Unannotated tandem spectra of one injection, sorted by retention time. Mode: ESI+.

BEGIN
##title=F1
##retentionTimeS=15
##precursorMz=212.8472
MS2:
[94.050, 6];
[95.060, 4];
[107.059, 5];
[108.067, 25];
[121.076, 7];
[122.083, 12];
[123.091, 100];
[124.093, 6];
[136.098, 6];
[137.070, 6];
[138.076, 7];
[147.091, 12];
[151.087, 4];
[152.093, 5];
[195.111, 7]
END

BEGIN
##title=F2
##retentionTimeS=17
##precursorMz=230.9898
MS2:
[83.060, 14];
[107.061, 17];
[121.076, 28];
[124.039, 14];
[125.071, 14];
[126.090, 19];
[133.075, 19];
[137.071, 23];
[138.053, 20];
[138.078, 15];
[139.063, 30];
[139.086, 100];
[151.087, 39];
[152.072, 16];
[165.103, 21];
[193.097, 20];
[211.107, 25];
[229.118, 60]
END

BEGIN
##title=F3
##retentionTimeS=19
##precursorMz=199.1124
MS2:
[95.059, 10];
[108.069, 8];
[109.075, 100];
[110.080, 9];
[121.076, 36];
[122.083, 35];
[123.090, 14];
[133.075, 9];
[134.060, 14];
[135.091, 31];
[136.076, 10];
[137.071, 12];
[139.086, 8];
[151.085, 10];
[162.053, 8];
[179.117, 9];
[181.098, 16];
[197.128, 18]
END

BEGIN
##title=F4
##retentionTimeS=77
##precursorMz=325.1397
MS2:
[83.050, 11];
[95.050, 16];
[111.044, 100];
[134.061, 10];
[136.075, 11];
[148.075, 8];
[161.109, 9];
[162.053, 12];
[162.095, 10];
[163.123, 9];
[176.069, 11];
[194.081, 14];
[194.115, 8];
[198.054, 10];
[265.081, 13];
[272.092, 24];
[323.166, 40];
[325.139, 11]
END

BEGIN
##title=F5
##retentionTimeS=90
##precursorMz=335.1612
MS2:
[149.106, 12];
[151.086, 13];
[158.082, 12];
[178.085, 12];
[217.097, 14];
[227.117, 12];
[231.114, 16];
[243.111, 23];
[253.156, 18];
[257.126, 29];
[273.125, 15];
[299.139, 14];
[317.148, 25];
[318.155, 12];
[319.162, 19];
[333.146, 33];
[333.185, 32];
[335.159, 100]
END

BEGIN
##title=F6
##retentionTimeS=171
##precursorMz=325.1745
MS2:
[111.046, 46];
[145.028, 63];
[145.074, 77];
[146.093, 41];
[148.075, 46];
[163.121, 56];
[166.084, 100];
[175.123, 50];
[177.055, 90];
[199.084, 56];
[222.110, 38];
[236.108, 43];
[238.101, 44];
[263.140, 56];
[264.118, 45];
[309.123, 48];
[323.196, 100];
[323.234, 59]
END

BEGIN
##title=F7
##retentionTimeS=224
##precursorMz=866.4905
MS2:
[110.070, 2];
[159.091, 2];
[275.112, 1];
[324.130, 1];
[443.171, 1];
[563.225, 3];
[588.251, 1];
[760.313, 1];
[820.798, 1];
[827.318, 1];
[847.328, 1];
[850.288, 1];
[863.331, 1];
[863.380, 2];
[863.453, 2];
[864.359, 3];
[864.470, 22];
[866.489, 100]
END

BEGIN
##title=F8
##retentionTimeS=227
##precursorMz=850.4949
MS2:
[563.223, 1];
[847.390, 1];
[848.351, 1];
[850.494, 100]
END

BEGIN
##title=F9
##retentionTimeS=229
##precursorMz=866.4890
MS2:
[120.080, 6];
[147.056, 4];
[159.092, 12];
[249.098, 6];
[318.147, 4];
[320.133, 4];
[563.216, 5];
[727.273, 4];
[839.319, 4];
[862.455, 16];
[863.319, 7];
[863.466, 25];
[864.366, 10];
[864.472, 47];
[866.489, 100]
END

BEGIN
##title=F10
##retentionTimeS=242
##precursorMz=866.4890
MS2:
[866.490, 100]
END

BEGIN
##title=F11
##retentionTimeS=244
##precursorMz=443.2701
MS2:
[85.029, 4];
[398.342, 100];
[399.345, 30];
[400.348, 4]
END

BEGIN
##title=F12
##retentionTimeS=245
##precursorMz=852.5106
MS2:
[850.495, 6];
[852.511, 100]
END

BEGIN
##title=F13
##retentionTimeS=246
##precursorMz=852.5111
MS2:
[850.495, 1];
[852.512, 100]
END

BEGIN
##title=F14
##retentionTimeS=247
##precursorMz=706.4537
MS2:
[704.437, 2];
[706.453, 100]
END

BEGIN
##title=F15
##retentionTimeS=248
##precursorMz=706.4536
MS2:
[704.279, 1];
[704.434, 6];
[706.453, 100]
END

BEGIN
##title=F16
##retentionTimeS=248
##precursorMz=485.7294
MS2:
[83.051, 7];
[97.026, 10];
[98.985, 7];
[111.045, 7];
[120.964, 11];
[127.038, 9];
[145.050, 13];
[164.995, 13];
[209.019, 15];
[243.026, 10];
[265.007, 9];
[348.660, 6];
[372.715, 11];
[398.343, 100];
[399.347, 45];
[400.349, 7];
[412.702, 15];
[483.222, 8]
END

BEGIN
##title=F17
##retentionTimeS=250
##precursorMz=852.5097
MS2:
[850.492, 4];
[852.510, 100]
END

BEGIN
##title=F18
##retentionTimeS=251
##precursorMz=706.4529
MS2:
[706.453, 100]
END

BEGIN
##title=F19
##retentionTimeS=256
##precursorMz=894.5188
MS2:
[892.509, 1];
[894.521, 100]
END

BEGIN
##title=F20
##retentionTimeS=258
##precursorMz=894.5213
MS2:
[892.509, 1];
[894.521, 100]
END

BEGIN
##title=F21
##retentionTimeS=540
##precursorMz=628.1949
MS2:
[149.044, 8];
[223.063, 58];
[224.064, 16];
[225.042, 27];
[281.049, 10];
[285.011, 39];
[286.009, 10];
[297.080, 9];
[299.062, 57];
[300.062, 15];
[355.070, 100];
[356.069, 33];
[357.066, 20];
[359.030, 27];
[360.032, 10];
[371.100, 20];
[372.101, 8];
[429.088, 10]
END

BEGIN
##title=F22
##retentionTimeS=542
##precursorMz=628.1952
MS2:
[149.044, 8];
[223.063, 53];
[224.063, 10];
[225.043, 30];
[266.998, 8];
[281.051, 10];
[285.009, 48];
[286.009, 11];
[287.006, 8];
[299.061, 53];
[300.062, 16];
[355.070, 100];
[356.072, 31];
[357.068, 15];
[359.028, 24];
[371.100, 15];
[372.103, 8];
[373.094, 8]
END

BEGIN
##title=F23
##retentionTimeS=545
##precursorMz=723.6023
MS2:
[723.603, 100]
END

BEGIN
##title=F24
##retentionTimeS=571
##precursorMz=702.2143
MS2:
[167.052, 11];
[223.062, 41];
[224.067, 14];
[225.043, 14];
[281.054, 11];
[285.010, 34];
[299.061, 47];
[300.062, 18];
[301.059, 11];
[355.070, 100];
[356.070, 42];
[357.070, 17];
[359.026, 52];
[360.029, 14];
[361.025, 11];
[371.101, 29];
[372.105, 14];
[429.090, 15]
END

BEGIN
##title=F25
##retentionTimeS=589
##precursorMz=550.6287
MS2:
[282.280, 5];
[550.628, 100]
END

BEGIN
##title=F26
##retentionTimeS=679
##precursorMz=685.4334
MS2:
[685.434, 100]
END

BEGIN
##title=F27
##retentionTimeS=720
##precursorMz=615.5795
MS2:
[615.581, 100]
END

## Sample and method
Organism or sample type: Solanum tuberosum
Instrument: maXis
Preparation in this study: C18 reversed-phase UHPLC on a Bruker maXis Impact, positive polarity, LC-MS and LC-MS/MS.
Run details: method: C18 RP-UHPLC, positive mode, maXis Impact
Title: Food potato 2018
Tags: Food, potato
